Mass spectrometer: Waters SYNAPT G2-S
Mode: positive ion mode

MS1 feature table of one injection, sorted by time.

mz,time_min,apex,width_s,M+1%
190.872,9.66,2.9e2,33,-
318.792,9.66,2.6e2,15,-
224.928,9.66,2.5e2,5,-
162.937,9.66,2.1e2,5,-
184.957,9.66,2.1e2,17,-
192.940,9.66,2.1e2,8,-
264.911,9.66,2.0e2,8,-
166.946,9.66,1.9e2,16,-
145.990,9.66,1.6e2,24,-
274.877,9.66,1.6e2,17,-
276.873,9.66,1.3e2,21,-
190.944,9.66,1.2e2,8,-
192.979,9.66,1.2e2,31,-
132.904,9.66,1.1e2,7,-
183.940,9.66,1.1e2,12,-
292.887,9.66,1.1e2,6,-
140.963,9.68,2.2e2,21,-
213.887,9.68,2.0e2,17,-
228.945,9.68,2.0e2,10,-
212.934,9.68,1.8e2,8,-
188.973,9.68,1.8e2,18,-
192.925,9.68,1.3e2,15,-
158.972,9.68,1.3e2,14,-
178.948,9.68,1.1e2,10,-
356.072,9.70,2.2e2,12,-
132.979,9.70,1.5e2,44,-
144.998,9.70,1.3e2,19,-
132.045,9.70,9.7e1,7,-
180.888,9.73,2.7e2,9,-
148.953,9.73,1.3e2,34,-
206.903,9.73,1.1e2,19,-
183.036,9.73,1.0e2,8,-
236.877,9.74,2.9e2,14,-
194.925,9.74,2.8e2,27,-
174.951,9.74,2.3e2,10,-
204.945,9.74,2.0e2,18,-
224.924,9.74,2.0e2,8,-
176.947,9.74,1.9e2,10,-
154.931,9.74,1.6e2,8,-
186.899,9.74,1.6e2,12,-
174.933,9.74,1.5e2,18,-
152.930,9.74,1.3e2,7,-
200.879,9.74,1.1e2,17,-
197.889,9.74,1.0e2,7,-
170.941,9.74,1.0e2,10,-
128.062,9.74,1.0e2,7,-
170.914,9.76,3.3e2,27,-
116.972,9.76,2.9e2,4,-
208.883,9.76,2.6e2,28,-
245.864,9.76,2.5e2,8,-
241.884,9.76,2.3e2,15,-
170.924,9.76,2.0e2,7,-
220.906,9.76,1.6e2,7,-
236.834,9.76,1.6e2,7,-
314.854,9.76,1.6e2,11,-
200.980,9.76,1.5e2,7,-
229.860,9.76,1.5e2,6,-
102.948,9.76,1.4e2,52,-
164.929,9.76,1.4e2,16,-
137.002,9.76,1.3e2,23,-
300.873,9.76,1.1e2,8,-
172.985,9.76,1.1e2,12,-
174.985,9.78,3.1e2,60,-
166.929,9.78,1.3e2,11,-
164.917,9.78,1.3e2,10,-
187.935,9.78,1.2e2,15,-
232.882,9.78,1.2e2,13,-
300.062,9.79,3.4e2,20,-
121.029,9.79,1.5e2,12,-
229.236,9.79,1.2e2,13,-
392.288,9.79,1.0e2,17,-
279.266,9.79,9.0e1,7,-
227.022,9.81,2.1e2,7,-
147.080,9.81,1.6e2,7,-
201.046,9.81,1.6e2,40,-
191.107,9.81,1.5e2,6,-
163.038,9.81,1.2e2,12,-
286.279,9.81,9.3e1,16,-
301.289,9.81,9.1e1,7,-
136.989,9.83,1.8e2,10,-
118.979,9.83,1.3e2,52,-
175.090,9.83,1.1e2,13,-
229.196,9.83,1.1e2,7,-
222.112,9.85,3.1e2,17,-
162.937,9.85,2.2e2,7,-
231.898,9.85,1.7e2,10,-
169.925,9.85,1.6e2,18,-
190.985,9.87,1.2e2,9,-
191.085,9.87,1.2e2,19,-
185.005,9.87,1.2e2,12,-
279.209,9.87,9.3e1,6,-
255.210,9.89,2.0e2,7,-
271.240,9.89,1.9e2,18,-
299.078,9.89,1.4e2,7,-
233.131,9.89,1.2e2,18,-
287.272,9.89,1.2e2,11,-
221.153,9.89,1.1e2,14,-
221.115,9.89,9.7e1,6,-
158.154,9.89,8.9e1,7,-
187.148,9.91,2.1e2,8,-
